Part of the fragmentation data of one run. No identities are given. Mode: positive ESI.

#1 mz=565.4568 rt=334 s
59.064: 49
177.090: 5
195.036: 6
371.054: 17
429.373: 33
489.393: 100
505.434: 8
547.445: 5
565.457: 95

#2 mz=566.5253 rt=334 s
59.064: 51
177.092: 5
429.373: 13
430.375: 26
489.392: 24
490.395: 100
506.441: 4
548.451: 5

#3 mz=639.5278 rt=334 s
59.064: 11
116.967: 2
195.036: 11
366.234: 2
428.365: 10
432.355: 2
445.394: 6
476.356: 2
585.724: 2
604.465: 3
610.381: 4
621.394: 9
621.495: 2
639.534: 100

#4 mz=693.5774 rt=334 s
59.063: 13
184.073: 35
185.076: 8
337.267: 3
493.347: 3
499.414: 5
518.391: 4
618.004: 7
633.174: 10
635.490: 7
640.510: 6
658.508: 23
676.505: 6
693.581: 100

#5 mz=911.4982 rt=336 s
184.075: 3
343.197: 2
448.352: 1
585.214: 1
651.538: 4
699.580: 2
717.590: 17
779.549: 1
851.383: 1
851.426: 1
851.532: 2
853.561: 2
893.651: 1
911.499: 100

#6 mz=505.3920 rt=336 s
59.064: 12
151.075: 3
165.091: 3
167.071: 15
179.070: 2
203.106: 2
209.079: 7
427.357: 9
429.373: 2
445.366: 15
457.370: 2
487.375: 7
487.426: 10
505.388: 100

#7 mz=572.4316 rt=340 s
165.091: 12
358.205: 2
401.331: 2
429.372: 32
447.381: 16
526.423: 7
537.327: 2
537.456: 2
554.420: 9
570.623: 3
572.430: 100

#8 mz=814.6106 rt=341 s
184.073: 16
756.554: 100
814.603: 25

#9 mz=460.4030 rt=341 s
59.064: 27
137.058: 11
177.091: 9
192.109: 4
402.348: 100
425.372: 7
429.375: 7
443.395: 7

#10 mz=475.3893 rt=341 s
59.065: 24
151.075: 48
167.069: 81
209.080: 100
264.266: 7
415.358: 15
433.350: 4

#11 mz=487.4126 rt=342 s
83.093: 12
151.076: 11
165.090: 77
167.074: 12
177.090: 31
189.093: 12
203.109: 40
205.122: 15
231.139: 23
399.327: 20
427.357: 100
429.376: 18
445.366: 54
487.412: 97

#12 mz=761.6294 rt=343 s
184.074: 33
703.575: 100
761.628: 15

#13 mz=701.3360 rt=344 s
184.074: 100
338.273: 7
502.502: 14
683.574: 8
684.587: 8

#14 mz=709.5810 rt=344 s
184.074: 2
496.509: 2
520.507: 1
526.519: 12
650.511: 31
709.582: 100

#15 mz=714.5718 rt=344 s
184.074: 31
542.493: 8
573.489: 100
666.484: 13
703.577: 23
704.580: 6

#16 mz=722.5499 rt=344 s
184.073: 1
280.265: 2
346.017: 1
462.795: 2
502.497: 9
503.500: 1
520.509: 10
521.512: 2
652.433: 1
656.439: 1
682.445: 4
693.014: 9
693.512: 4
722.550: 100

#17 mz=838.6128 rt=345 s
184.074: 24
653.543: 19
780.552: 100
806.571: 6
838.611: 29

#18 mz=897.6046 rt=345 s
184.074: 23
703.575: 100
897.605: 22

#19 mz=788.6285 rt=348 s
184.073: 26
603.531: 10
647.501: 4
770.615: 2
786.120: 1
788.624: 100

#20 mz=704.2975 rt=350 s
184.074: 100
185.077: 30
686.568: 6

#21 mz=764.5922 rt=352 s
184.074: 71
337.274: 9
579.529: 10
623.503: 100
706.538: 54
762.125: 4

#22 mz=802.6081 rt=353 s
184.073: 26
603.534: 9
619.468: 5
743.453: 14
744.553: 100

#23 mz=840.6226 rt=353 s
184.073: 15
655.555: 9
782.570: 100

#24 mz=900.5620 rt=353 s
184.073: 12
601.520: 23
603.534: 11
627.535: 11
706.537: 100
900.566: 52

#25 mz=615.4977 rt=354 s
135.116: 1
179.142: 4
277.217: 4
281.016: 2
430.382: 2
497.148: 2
498.151: 2
556.171: 4
557.160: 17
562.492: 2
564.342: 2
580.371: 3
597.466: 3
615.496: 100

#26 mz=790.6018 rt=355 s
184.074: 18
603.534: 8
604.537: 11
605.541: 55
732.552: 100

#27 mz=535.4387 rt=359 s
109.102: 4
163.155: 5
195.033: 6
243.212: 9
257.213: 29
261.218: 7
317.244: 5
335.257: 18
363.177: 4
443.393: 7
445.378: 10
517.426: 85
517.530: 4
535.435: 100

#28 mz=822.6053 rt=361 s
184.073: 23
740.574: 4
764.557: 100
822.599: 85

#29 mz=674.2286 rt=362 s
557.166: 5
614.179: 20
616.175: 100
674.229: 20

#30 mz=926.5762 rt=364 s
184.073: 11
556.505: 5
732.553: 100
926.581: 33

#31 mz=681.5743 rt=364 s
59.064: 12
309.050: 2
440.209: 2
552.346: 6
557.494: 2
599.554: 4
621.428: 7
621.966: 2
628.518: 2
646.530: 3
646.547: 7
663.465: 3
664.468: 5
681.573: 100

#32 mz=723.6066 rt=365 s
184.073: 49
185.077: 24
186.078: 17
361.274: 78
362.247: 51
362.277: 100
363.249: 44
485.287: 8
510.522: 5
540.533: 39
582.494: 53
664.525: 74
705.502: 8
721.278: 6

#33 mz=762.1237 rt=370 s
184.074: 100
185.077: 48
186.079: 46
187.081: 12
577.520: 28
758.570: 5
759.577: 6
760.171: 6

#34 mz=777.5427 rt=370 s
184.074: 2
337.275: 1
478.327: 11
479.332: 2
502.330: 16
575.504: 5
581.545: 1
592.539: 6
637.423: 2
649.423: 5
664.266: 1
719.599: 2
737.439: 3
777.544: 100

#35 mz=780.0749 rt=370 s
146.983: 11
575.503: 20
597.485: 69
721.477: 100
778.075: 5

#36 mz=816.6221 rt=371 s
184.075: 15
758.570: 100
816.620: 17

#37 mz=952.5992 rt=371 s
184.074: 11
758.569: 100
952.599: 24

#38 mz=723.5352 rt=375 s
184.074: 7
262.251: 22
359.258: 90
360.261: 100
361.272: 7
362.248: 5
362.274: 9
363.250: 5
364.262: 61
365.263: 41
482.263: 5
483.268: 10
582.495: 52
705.505: 5

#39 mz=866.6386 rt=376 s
184.073: 12
808.584: 100
866.638: 28

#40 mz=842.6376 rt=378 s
184.074: 13
657.571: 4
784.585: 100
842.636: 17

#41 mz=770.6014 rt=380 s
184.073: 5
579.535: 16
580.539: 22
581.543: 100
753.557: 11

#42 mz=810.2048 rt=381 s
184.074: 100
185.076: 12
186.078: 4
616.177: 96
808.034: 6
810.207: 87

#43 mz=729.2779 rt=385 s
184.073: 100
252.982: 5
271.997: 11
297.042: 10
321.280: 12
339.299: 5
461.956: 22
477.404: 8
587.506: 8
588.513: 29
588.553: 19
609.260: 30
616.165: 7
711.573: 9

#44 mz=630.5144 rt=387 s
261.222: 14
283.230: 8
297.281: 13
313.268: 12
333.243: 9
335.258: 100
337.272: 9
339.292: 12
577.519: 58
595.473: 69
595.527: 36
613.484: 94
613.539: 12
630.511: 99

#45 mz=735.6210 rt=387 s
125.000: 9
184.073: 100
185.076: 44
497.343: 4
733.243: 13

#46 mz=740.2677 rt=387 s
125.000: 12
184.073: 69
185.076: 31
313.272: 7
478.321: 6
479.332: 9
497.341: 7
551.500: 24
557.512: 16
599.504: 100
681.504: 19
735.570: 36

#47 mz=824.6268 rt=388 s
184.073: 17
766.575: 100

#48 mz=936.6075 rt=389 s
184.073: 11
742.574: 100
936.603: 27

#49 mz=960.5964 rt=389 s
184.073: 10
766.574: 100
960.603: 34

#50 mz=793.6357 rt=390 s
184.074: 100
185.077: 22
527.332: 4
652.537: 17
735.573: 38
791.072: 9

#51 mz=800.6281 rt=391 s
184.073: 20
742.574: 100

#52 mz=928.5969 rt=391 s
184.073: 12
734.569: 100
928.598: 33

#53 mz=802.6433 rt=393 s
184.073: 17
744.587: 100
802.636: 18

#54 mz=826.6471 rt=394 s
184.073: 17
768.590: 100
826.639: 25

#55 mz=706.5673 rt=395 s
184.073: 33
266.285: 8
279.267: 2
337.274: 14
364.260: 5
577.515: 5
706.572: 100

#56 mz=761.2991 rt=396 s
125.001: 9
184.074: 100
184.856: 7
185.076: 39
759.175: 19

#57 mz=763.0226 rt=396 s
125.001: 4
184.074: 100
185.077: 37
186.078: 19

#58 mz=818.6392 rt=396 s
184.074: 18
760.585: 100

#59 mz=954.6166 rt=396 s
184.074: 11
760.585: 100
954.614: 23

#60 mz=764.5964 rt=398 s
184.073: 12
185.076: 5
186.078: 5
579.533: 34
705.483: 2
764.595: 100

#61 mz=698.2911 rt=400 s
311.254: 6
335.259: 14
337.272: 6
446.975: 9
460.947: 5
521.141: 19
579.154: 7
594.173: 35
638.113: 5
638.158: 100
638.186: 9
656.163: 9
656.177: 13
663.567: 11

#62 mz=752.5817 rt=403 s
361.274: 22
362.278: 36
363.280: 23
390.277: 16
391.280: 21
392.283: 14
611.538: 100

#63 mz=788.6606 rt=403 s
125.001: 6
184.074: 100
185.077: 53
186.078: 26
603.534: 4
786.108: 14

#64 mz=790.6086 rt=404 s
184.074: 14
185.077: 7
186.078: 6
605.550: 33
731.500: 1
788.605: 2
790.612: 100

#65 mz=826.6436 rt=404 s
184.074: 25
641.586: 6
673.523: 5
766.488: 6
767.490: 22
768.589: 100
791.645: 7

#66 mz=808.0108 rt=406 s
146.982: 11
184.074: 7
603.534: 19
625.514: 78
749.508: 100
786.603: 4
806.028: 5

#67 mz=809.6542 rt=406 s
146.982: 11
184.073: 66
604.537: 19
616.176: 11
625.516: 12
626.518: 74
749.507: 12
750.511: 100
807.011: 5

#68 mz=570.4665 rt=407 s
264.270: 10
269.244: 7
271.192: 13
283.047: 7
283.267: 19
297.207: 19
311.294: 12
355.284: 11
437.368: 11
465.389: 14
535.460: 28
552.529: 7
553.459: 9
570.471: 100

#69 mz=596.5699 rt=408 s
59.064: 32
263.240: 5
264.271: 5
298.247: 5
299.223: 25
325.239: 11
353.270: 14
379.286: 41
519.446: 30
520.507: 5
561.482: 22
578.588: 5
579.489: 6
596.574: 100

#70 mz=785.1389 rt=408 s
125.003: 4
184.074: 100
185.076: 12
280.300: 7
361.272: 8
378.276: 9
457.203: 5
603.534: 8
604.537: 10
727.550: 22
739.461: 4
782.571: 6

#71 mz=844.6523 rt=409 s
184.074: 14
786.600: 100
844.651: 18

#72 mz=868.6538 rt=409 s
184.073: 12
810.600: 100
868.650: 45

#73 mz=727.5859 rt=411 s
335.259: 21
336.262: 20
337.275: 68
338.278: 73
363.290: 71
364.293: 100
365.265: 33
390.277: 36
391.280: 38
392.293: 10
393.297: 9
578.522: 6
586.528: 69
709.538: 11

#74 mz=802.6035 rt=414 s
184.074: 17
603.535: 19
744.589: 100

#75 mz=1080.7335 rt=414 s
184.076: 2
236.239: 4
558.557: 6
576.572: 48
577.521: 3
594.582: 11
603.529: 5
738.623: 5
744.583: 3
798.570: 4
900.686: 10
918.687: 4
1062.729: 47
1080.740: 100

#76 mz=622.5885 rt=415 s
59.064: 6
275.202: 25
313.275: 18
325.237: 17
338.274: 6
349.236: 13
379.285: 16
545.457: 12
587.466: 20
587.490: 17
604.604: 8
605.477: 100
620.546: 5
622.584: 29

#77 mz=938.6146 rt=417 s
184.074: 9
195.037: 5
603.535: 21
744.590: 100

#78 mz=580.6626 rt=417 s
59.063: 100
233.191: 14
263.248: 5
285.243: 10
313.275: 37
337.275: 4
498.474: 5
530.509: 5
545.458: 61
547.473: 20
562.476: 12
562.531: 9

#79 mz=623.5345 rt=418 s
59.064: 29
116.968: 3
195.036: 49
325.237: 6
326.243: 5
379.285: 5
380.288: 5
429.372: 3
452.365: 2
546.461: 7
605.549: 4
605.605: 3
606.479: 9
623.526: 100

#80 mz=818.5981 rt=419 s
184.073: 8
575.502: 2
633.580: 36
635.531: 2
759.521: 11
760.584: 5
760.638: 3
800.641: 2
801.624: 2
818.599: 100

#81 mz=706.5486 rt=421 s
184.074: 8
265.253: 5
266.287: 11
339.291: 49
340.293: 9
341.294: 10
342.298: 8
361.274: 8
364.261: 17
385.274: 9
565.539: 6
671.435: 7
671.502: 8
706.552: 100

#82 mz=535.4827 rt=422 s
252.269: 13
253.272: 13
264.269: 97
265.272: 100
282.279: 19
283.283: 21
505.518: 10
517.518: 27

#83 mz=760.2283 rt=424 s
184.074: 100
185.077: 20
742.627: 5
758.224: 4

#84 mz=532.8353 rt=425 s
59.072: 5
264.268: 100
390.966: 24
441.982: 13
472.968: 8

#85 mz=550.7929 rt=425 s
81.073: 33
109.105: 15
264.269: 60
266.287: 63
267.286: 65
268.290: 32
280.267: 17
532.519: 68
532.543: 100

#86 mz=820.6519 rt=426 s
184.074: 30
762.601: 100

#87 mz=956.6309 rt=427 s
184.073: 10
762.600: 100
956.629: 30

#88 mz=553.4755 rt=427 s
252.269: 5
253.272: 5
264.269: 54
265.272: 54
282.280: 8
283.283: 8
517.517: 13
535.527: 100

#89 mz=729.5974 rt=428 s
337.273: 14
338.277: 15
339.289: 100
340.293: 98
364.261: 11
365.266: 10
365.305: 25
366.309: 29
390.277: 50
391.280: 48
392.293: 6
393.296: 7
588.542: 59
711.548: 10

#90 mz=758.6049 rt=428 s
184.073: 28
617.549: 10
715.460: 1
758.599: 100

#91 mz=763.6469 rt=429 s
125.001: 4
184.074: 100
185.077: 30
761.181: 8

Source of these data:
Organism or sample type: Homo sapiens
Material: white subcutaneous adipose tissue
Method: QTOF positive mode
Data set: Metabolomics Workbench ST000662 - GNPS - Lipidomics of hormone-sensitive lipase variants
